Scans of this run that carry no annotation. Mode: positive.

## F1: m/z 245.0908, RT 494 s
LARGE, >30%	185.0585, 142.0358, 139.0535, 137.0407, 114.0374, 111.0304, 102.9723, 98.9760, 93.9971, 70.0665
MEDIUM, 5-30%	83.9785, 73.8839, 70.9539, 68.0508

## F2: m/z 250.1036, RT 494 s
LARGE, >30%	136.0685, 112.0263, 110.1496, 108.0490, 101.0660, 97.0310, 88.0395, 84.0236, 82.0667, 76.0216, 57.0351, 43.9059, 43.0202, 41.0396

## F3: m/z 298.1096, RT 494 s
LARGE, >30%	279.8957, 262.9358, 244.9132, 239.1239, 193.1166, 136.9370, 136.0668
MEDIUM, 5-30%	89.0365, 84.0442, 81.0475, 73.8899, 72.0341, 69.0725, 61.0099

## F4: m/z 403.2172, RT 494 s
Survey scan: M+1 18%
LARGE, >30%	403.2205, 359.2333, 349.1827, 332.1344, 305.0270, 258.1923, 218.9676, 187.1059, 169.1081, 72.0806
MEDIUM, 5-30%	136.0685, 113.0640, 70.0606, 60.8991

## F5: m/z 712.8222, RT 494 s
LARGE, >30%	332.1396, 313.2029, 298.1689, 244.1462, 140.0380, 130.0512, 106.0511, 104.1092, 102.0616, 93.1122, 86.0987, 84.0816, 67.9349, 60.0467

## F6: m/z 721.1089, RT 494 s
LARGE, >30%	713.1005, 346.0515, 332.9186, 309.2682, 303.9651, 292.1185, 285.7617, 268.7144, 262.8401, 257.7566, 232.2844, 204.9641, 106.0526, 84.0455

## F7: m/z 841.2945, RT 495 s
LARGE, >30%	841.2917, 721.4109, 720.9543, 713.1005, 654.5482, 242.0820, 239.1391, 233.0175, 223.8693, 219.0695, 201.2488, 172.9050, 158.1260, 147.0777

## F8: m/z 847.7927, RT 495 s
LARGE, >30%	841.4751, 841.2998, 841.1368, 838.6116, 838.2901, 838.1355, 837.9606, 831.7802, 831.6180, 822.0689, 792.3433, 183.0223, 169.1081, 86.0935

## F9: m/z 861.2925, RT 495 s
LARGE, >30%	841.7727, 841.1286, 838.6116, 831.9545, 831.7842, 831.6302, 653.0785, 319.2232, 305.0442, 269.9761, 203.0691, 147.1151, 93.0701, 86.1000

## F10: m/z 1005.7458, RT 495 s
LARGE, >30%	1005.7348, 832.2910, 831.7761, 519.4632, 489.9305, 476.5138, 471.7827, 415.6786, 289.7980, 190.0432, 147.1185, 123.9181, 116.8687, 64.0334

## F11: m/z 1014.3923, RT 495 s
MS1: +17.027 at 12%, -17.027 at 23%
LARGE, >30%	1005.9576, 1005.7615, 995.1376, 909.7930, 487.1875, 366.1519, 311.2511, 309.7702, 290.2431, 230.8942, 219.0883, 204.0958, 174.8861, 77.9390

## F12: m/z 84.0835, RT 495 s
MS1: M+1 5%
LARGE, >30%	84.0867, 69.0620, 67.0563, 56.0523, 42.0377
MEDIUM, 5-30%	65.0393, 60.9583, 55.0572, 53.9966, 51.9479, 47.0000, 43.9041, 43.0230, 41.0450

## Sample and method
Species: Homo sapiens
Instrument: ABI Sciex 6600 TripleTOF
Sample: material: breast cancer cells; strain: MCF-7; genotype: wild type; chromatography: Reversed phase; ACQUITY UPLC BEH Amide (100 x 2.1mm,1.7um)
Dataset: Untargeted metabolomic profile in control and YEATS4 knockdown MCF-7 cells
